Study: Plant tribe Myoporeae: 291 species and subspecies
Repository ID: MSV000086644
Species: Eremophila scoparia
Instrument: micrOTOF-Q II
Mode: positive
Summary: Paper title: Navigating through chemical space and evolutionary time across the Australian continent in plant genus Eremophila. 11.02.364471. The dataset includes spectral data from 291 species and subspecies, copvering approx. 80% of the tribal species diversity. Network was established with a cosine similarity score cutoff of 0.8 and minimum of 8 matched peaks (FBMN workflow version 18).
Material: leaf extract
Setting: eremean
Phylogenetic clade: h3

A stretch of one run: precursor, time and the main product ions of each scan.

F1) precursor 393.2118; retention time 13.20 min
main peaks: 191.1431 376.2603 377.2604 | other peaks: 95.0528 119.0886 133.1020 175.1435 201.1247 219.1396 241.1977 297.1734 298.1762 315.1933 378.2860

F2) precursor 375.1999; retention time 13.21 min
main peaks: 83.0494 95.0484 191.1447 201.1291 315.1946 | other peaks: 67.0558 95.0861 113.0922 133.1013 177.1257 202.1395 297.1796 298.1803 316.2049

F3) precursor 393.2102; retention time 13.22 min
main peaks: 95.0507 133.1021 175.1511 191.1421 201.1277 219.1392 297.1692 376.2571 377.2661 | other peaks: 67.0532 119.0840 141.0540 255.1660 298.1777

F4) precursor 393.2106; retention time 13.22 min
main peaks: 95.0508 119.0840 175.1494 191.1446 201.1268 219.1396 297.1706 376.2587 377.2664 | other peaks: 83.0493 113.0949 133.1042 220.1429 255.1603

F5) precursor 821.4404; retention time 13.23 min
main peaks: 297.1764 315.1953 375.2173 376.2242 393.2236 | other peaks: 113.0962 175.1460 298.1848 309.1752 323.1852 333.2052 357.2058 394.2352 411.2402

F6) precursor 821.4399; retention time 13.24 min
main peaks: 113.0960 297.1784 309.1700 315.1876 333.2044 375.2144 393.2322 | other peaks: 175.1457 201.1359 298.1835 357.2100 376.2222 394.2288 411.2353

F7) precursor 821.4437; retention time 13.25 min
main peaks: 297.1774 309.1700 315.1941 333.2040 375.2166 376.2201 393.2226 | other peaks: 113.0998 175.1483 201.1327 298.1804 357.2060 394.2309 411.2379

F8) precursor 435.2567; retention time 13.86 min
main peaks: 97.1030 147.0455 165.0570 217.1968 253.2142 | other peaks: 69.0714 83.0833 95.0841 111.1159 135.1208 151.1116 151.1573 179.1438 235.2141

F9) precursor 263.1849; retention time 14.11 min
main peaks: 79.0539 81.0692 91.0547 93.0699 95.0862 105.0706 107.0871 109.1008 119.0855 121.1024 133.1021 147.1181 203.1795 | other peaks: 161.1355

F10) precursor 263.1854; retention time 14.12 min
main peaks: 81.0707 91.0546 93.0710 95.0863 105.0701 107.0870 109.1013 119.0856 121.1023 133.1017 147.1177 161.1325 203.1806 | other peaks: 135.1161

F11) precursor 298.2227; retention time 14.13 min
main peaks: 91.0544 95.0870 105.0691 107.0857 121.1012 133.1010 147.1163 203.1800 | other peaks: 81.0701 109.1005 119.0856 161.1345 175.1471 204.1834

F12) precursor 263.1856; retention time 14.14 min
main peaks: 79.0540 81.0702 91.0551 93.0703 95.0863 105.0704 107.0863 109.1011 119.0865 121.1010 133.1017 147.1169 203.1807 | other peaks: 161.1335

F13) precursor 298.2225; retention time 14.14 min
main peaks: 91.0566 95.0864 105.0693 109.1018 121.1009 133.1024 147.1175 203.1797 204.1852 | other peaks: 81.0695 93.0693 107.0860 119.0843 161.1347

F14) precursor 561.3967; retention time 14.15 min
main peaks: 203.1801 263.2007 | other peaks: 147.1176 161.1325 204.1838 264.2073

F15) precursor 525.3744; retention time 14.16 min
main peaks: 203.1805 | other peaks: 95.0875 105.0685 109.1006 121.1027 133.0997 147.1180 148.1204 161.1325 175.1431 204.1855 263.2040

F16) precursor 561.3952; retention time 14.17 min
main peaks: 203.1800 263.2000 | other peaks: 121.1002 147.1172 204.1833 264.2059

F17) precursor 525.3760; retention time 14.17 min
main peaks: 203.1808 | other peaks: 91.0552 95.0852 107.0868 121.0982 133.0986 147.1171 161.1305 204.1822

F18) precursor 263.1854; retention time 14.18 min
main peaks: 81.0700 91.0545 93.0706 95.0860 105.0704 107.0858 109.1017 119.0859 121.1015 133.1016 147.1175 203.1806 | other peaks: 79.0544 161.1331

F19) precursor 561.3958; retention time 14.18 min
main peaks: 203.1801 263.2011 | other peaks: 121.1022 147.1173 204.1838 264.2052

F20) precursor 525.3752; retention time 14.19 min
main peaks: 203.1797 | other peaks: 91.0567 95.0871 105.0693 121.1008 133.1005 147.1170 161.1337 204.1810 263.1973

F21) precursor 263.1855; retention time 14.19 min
main peaks: 81.0702 91.0551 93.0702 95.0857 105.0705 107.0853 109.1015 119.0854 121.1015 133.1010 147.1177 203.1802 | other peaks: 79.0539 161.1334

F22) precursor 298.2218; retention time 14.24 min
main peaks: 91.0551 95.0864 105.0698 121.1012 133.1008 147.1170 203.1807 | other peaks: 81.0702 93.0701 107.0856 109.1010 119.0854 161.1319 204.1818

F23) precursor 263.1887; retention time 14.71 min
main peaks: 91.0527 95.0857 105.0701 107.0868 109.1021 119.0845 133.1011 147.1166 | other peaks: 81.0697 93.0700 121.1003 123.1144 161.1355 203.1846

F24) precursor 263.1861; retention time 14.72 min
main peaks: 81.0695 95.0858 105.0694 107.0842 109.1008 119.0861 121.1004 147.1175 203.1781 | other peaks: 67.0552 93.0698 106.0715 133.1008 148.1215

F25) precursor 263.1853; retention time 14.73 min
main peaks: 95.0854 105.0703 107.0864 109.1019 119.0864 121.1005 147.1164 | other peaks: 81.0719 91.0552 93.0713 133.0995 148.1209 161.1304 203.1810

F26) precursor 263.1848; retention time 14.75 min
main peaks: 81.0702 95.0867 105.0698 107.0854 109.1026 119.0854 147.1172 | other peaks: 91.0549 93.0689 121.1034 123.1192 133.1005 148.1198 203.1814

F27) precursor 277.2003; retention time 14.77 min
main peaks: 79.0550 81.0687 91.0569 93.0693 107.0853 121.1011 135.1174 | other peaks: 67.0551 69.0713 83.0810 94.0712 95.0863 105.0677 133.1005

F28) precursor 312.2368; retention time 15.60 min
main peaks: 91.0549 95.0863 105.0692 119.0841 121.0997 133.1019 147.1153 203.1819 | other peaks: 69.0678 81.0695 93.0699 109.1051 161.1313 204.1808

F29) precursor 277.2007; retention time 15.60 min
main peaks: 67.0542 81.0698 91.0549 93.0689 95.0841 105.0708 107.0859 109.1040 119.0850 121.1027 133.1023 147.1171 148.1210 203.1805

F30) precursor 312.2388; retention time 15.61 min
main peaks: 95.0860 107.0851 121.1015 147.1164 203.1797 | other peaks: 81.0713 91.0552 93.0698 105.0713 109.1000 119.0871 133.1038 161.1342 204.1908

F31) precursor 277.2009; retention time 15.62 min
main peaks: 67.0528 81.0692 91.0548 93.0695 95.0863 105.0687 107.0857 109.1018 119.0868 121.1004 133.1004 147.1162 161.1316 203.1778

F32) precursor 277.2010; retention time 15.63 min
main peaks: 81.0714 91.0554 93.0694 95.0860 105.0711 107.0844 109.1003 119.0854 121.1017 133.1019 147.1167 203.1824 | other peaks: 79.0547 123.1162

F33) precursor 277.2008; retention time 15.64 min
main peaks: 81.0708 91.0548 93.0699 95.0855 105.0689 107.0869 109.1024 119.0846 121.1000 133.1014 147.1166 203.1797 | other peaks: 79.0546 161.1342

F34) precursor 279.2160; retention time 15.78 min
main peaks: 67.0542 81.0697 95.0859 | other peaks: 65.0390 79.0529 82.0708 91.0643 93.0713 107.0849 109.1017 117.0773 121.1002 123.1157 203.1747

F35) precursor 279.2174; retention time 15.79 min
main peaks: 67.0545 81.0697 93.0721 95.0881 109.0994 | other peaks: 79.0538 96.0882 105.0700 107.0822 123.1153 131.0834 159.1255 167.1063 173.1252

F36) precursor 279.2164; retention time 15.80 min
main peaks: 67.0549 81.0698 95.0860 | other peaks: 69.0688 79.0549 82.0726 83.0846 93.0718 105.0724 107.0871 109.1010 119.1013 123.1168 137.1316

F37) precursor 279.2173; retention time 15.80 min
main peaks: 67.0553 81.0701 95.0852 107.0836 109.1023 | other peaks: 79.0524 82.0722 91.0555 93.0718 105.0683 119.0858 121.1040 135.1175 137.1289

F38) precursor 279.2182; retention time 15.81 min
main peaks: 67.0549 81.0694 95.0861 109.1004 | other peaks: 79.0544 82.0753 91.0529 105.0691 107.0861 121.0998 123.1134 135.1150 137.1317 149.1391

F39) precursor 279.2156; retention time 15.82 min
main peaks: 67.0536 81.0698 95.0861 109.1006 | other peaks: 68.0548 79.0569 93.0717 96.0901 107.0824 121.0976 123.0792 137.1306 145.0983 149.1550

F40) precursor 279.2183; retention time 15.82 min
main peaks: 67.0536 79.0547 81.0701 95.0856 109.1012 | other peaks: 69.0712 91.0523 93.0736 107.0831 119.0812 123.1163 131.0818 135.1169 149.1341

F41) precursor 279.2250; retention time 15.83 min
main peaks: 67.0565 81.0707 95.0858 109.1014 | other peaks: 79.0540 82.0749 83.0881 91.0510 93.0681 105.0665 107.0876 123.1148 133.1017 147.0747

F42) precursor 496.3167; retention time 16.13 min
main peaks: 104.1072 184.0750 | other peaks: 86.0972 105.1080 117.0853 125.0012 185.0782 209.1167 211.1738 258.1054 478.3372

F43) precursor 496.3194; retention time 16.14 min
main peaks: 104.1066 184.0757 | other peaks: 86.0989 185.0810 233.0616 313.2703 435.3246 478.3434

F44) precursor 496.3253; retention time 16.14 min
main peaks: 104.1071 184.0747 | other peaks: 86.0954 185.0795 199.1738 258.1171 478.3323

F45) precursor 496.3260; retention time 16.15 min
main peaks: 104.1073 184.0762 | other peaks: 105.1197 125.0003 185.0791 313.2940 478.3418

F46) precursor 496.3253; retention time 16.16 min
main peaks: 104.1077 184.0737 | other peaks: 86.0971 185.0791 283.2170 313.2733 478.3383

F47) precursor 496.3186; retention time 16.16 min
main peaks: 104.1070 184.0735 | other peaks: 86.0955 136.1380 163.0176 181.1126 185.0711 258.1123 478.3195

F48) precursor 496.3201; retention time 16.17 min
main peaks: 104.1074 184.0732 | other peaks: 71.0932 86.0979 105.1087 125.0107 185.0728 185.1095 258.1444 313.2528 478.2958 478.3450

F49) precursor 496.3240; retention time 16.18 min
main peaks: 104.1072 184.0749 | other peaks: 85.0721 105.1118 109.1246 185.0835 199.0279 258.0986 258.1309 313.3127 478.3139 479.3244

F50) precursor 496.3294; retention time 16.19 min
main peaks: 104.1077 184.0739 | other peaks: 86.0926 105.1111 185.0749 313.2787 419.2465 444.4732 478.3414

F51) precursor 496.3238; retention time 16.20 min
main peaks: 104.1071 184.0750 | other peaks: 86.0960 105.1108 121.0994 137.0632 166.0748 185.0799 258.1017 313.2645 359.2288 478.3230 479.3187 479.3988

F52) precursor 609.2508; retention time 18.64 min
main peaks: 119.1041 424.5032

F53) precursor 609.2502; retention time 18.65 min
main peaks: 374.2411 424.2386

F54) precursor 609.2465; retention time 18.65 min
main peaks: 267.2122 591.1721

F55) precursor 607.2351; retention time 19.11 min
main peaks: 149.1983

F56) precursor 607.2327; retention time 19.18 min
main peaks: 233.1630 243.2330 277.1060 461.1913 547.2318 548.2263 579.2471

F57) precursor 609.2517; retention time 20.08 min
main peaks: 200.1289 281.1668 591.2629 592.2435

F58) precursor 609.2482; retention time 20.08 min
main peaks: 231.1186 236.1474 591.2547 598.0641

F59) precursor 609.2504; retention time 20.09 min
main peaks: 265.2425 477.2427 591.2553 607.2140

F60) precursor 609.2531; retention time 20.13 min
main peaks: 335.1744 337.2716 559.2089 591.2529 592.2549

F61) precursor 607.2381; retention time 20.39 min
main peaks: 516.3172

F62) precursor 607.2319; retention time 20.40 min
main peaks: 547.2191 548.3253

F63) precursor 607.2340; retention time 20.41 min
main peaks: 547.2379

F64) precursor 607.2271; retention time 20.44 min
main peaks: 528.4208 548.2480

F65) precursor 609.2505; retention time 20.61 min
main peaks: 261.2166 549.2385 591.2568 592.2678

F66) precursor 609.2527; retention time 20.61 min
main peaks: 95.0838 512.4141 559.2515 591.2497 591.3006 592.2481 593.2463

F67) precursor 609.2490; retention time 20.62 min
main peaks: 531.2471 561.4323 591.2506 592.2846 | other peaks: 245.2302 429.4181 559.2581 591.4011 592.3494

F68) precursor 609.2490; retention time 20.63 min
main peaks: 591.2614 592.2489 592.3195 | other peaks: 500.3153 559.2601 560.2114 561.2238

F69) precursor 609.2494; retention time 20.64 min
main peaks: 591.2496 592.2520 | other peaks: 69.0695 329.2503 392.2428 531.2303 532.2392 549.2642 550.2510 559.3926 577.2455 592.4329

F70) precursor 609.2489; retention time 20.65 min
main peaks: 591.2609 592.2745 | other peaks: 476.2852 494.2544 531.2361 531.3334 536.2316 541.2749 545.0562 550.2720 559.2164 576.6088 593.8805

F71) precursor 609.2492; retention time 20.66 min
main peaks: 591.2584 592.2712 | other peaks: 137.1483 486.4803 531.2303 548.2315 550.2283 559.2210 560.4136 565.3281 576.4605 578.2407 593.2762 602.1672

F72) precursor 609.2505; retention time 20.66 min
main peaks: 591.2604 592.2799 | other peaks: 313.2680 460.2298 478.3428 503.2351 531.2443 532.2407 549.2514 559.2292 559.3134 577.2625 591.3945 593.3154

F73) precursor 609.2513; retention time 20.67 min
main peaks: 591.2557 592.2564 | other peaks: 85.0346 413.3826 509.3900 515.2873 531.2396 550.2649 559.2336 577.2532 578.2129 585.6993 591.4165 593.2693

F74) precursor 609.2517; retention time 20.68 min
main peaks: 591.2588 592.2721 | other peaks: 515.2790 531.2304 545.9091 549.2570 550.2767 551.3416 559.2332 560.2455 581.3147 591.4611 593.2145 593.2626

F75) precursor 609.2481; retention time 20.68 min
main peaks: 531.2316 591.2589 592.2630 | other peaks: 505.3129 514.0443 522.2112 532.2476 541.2445 550.2573 559.2258 577.2532 591.5405 593.2588

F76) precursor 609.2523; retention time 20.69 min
main peaks: 591.2516 592.2648 | other peaks: 145.0957 455.4901 486.2312 515.2415 517.2830 531.2582 532.2943 542.2917 550.2625 559.2357 577.2951 593.2618

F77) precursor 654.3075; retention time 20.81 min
main peaks: 581.2459 637.3099 638.3184 | other peaks: 481.3245 582.2278 582.3073 639.3102 639.3772 652.7115

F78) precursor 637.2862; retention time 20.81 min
main peaks: 581.2390 582.2437 | other peaks: 133.0783 217.1562 525.1216 525.1843 526.2039 581.4059 581.5227 582.3858 583.2482

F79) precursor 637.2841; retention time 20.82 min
main peaks: 581.2407 582.2488 | other peaks: 337.0089 393.0883 469.0850 525.1807 526.1833 582.3873 583.2471

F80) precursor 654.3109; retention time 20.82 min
main peaks: 581.2411 637.3081 638.3108 | other peaks: 526.2094 581.3829 582.2639 637.4902 639.2997

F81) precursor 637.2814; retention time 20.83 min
main peaks: 581.2434 582.2466 | other peaks: 337.0359 337.0840 393.0894 525.1973 581.3984 583.2396 614.3288

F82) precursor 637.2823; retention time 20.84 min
main peaks: 581.2478 582.2490 | other peaks: 337.0146 393.0830 525.1719 526.1829 582.3306 583.2509

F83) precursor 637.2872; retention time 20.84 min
main peaks: 581.2422 582.2496 | other peaks: 393.0942 425.2287 525.1729 583.2545 583.3404

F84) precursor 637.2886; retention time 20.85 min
main peaks: 581.2400 582.2481 | other peaks: 83.0502 337.0157 393.1104 394.0840 525.2086 526.1588 583.2394

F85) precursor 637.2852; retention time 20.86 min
main peaks: 581.2424 582.2372 | other peaks: 291.1909 337.0211 393.0954 525.1909 526.1837 582.3778

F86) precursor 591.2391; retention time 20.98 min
main peaks: 153.1472 184.1297 537.5272 554.4854

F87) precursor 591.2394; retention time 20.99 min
main peaks: 287.2473 470.8301

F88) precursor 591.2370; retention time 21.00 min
main peaks: 149.1500

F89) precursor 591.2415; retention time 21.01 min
main peaks: 68.0602 586.4401

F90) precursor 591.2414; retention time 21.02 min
main peaks: 459.2993

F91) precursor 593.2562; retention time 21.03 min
main peaks: 591.2578 | other peaks: 261.2113 339.3691 533.3194 591.4033
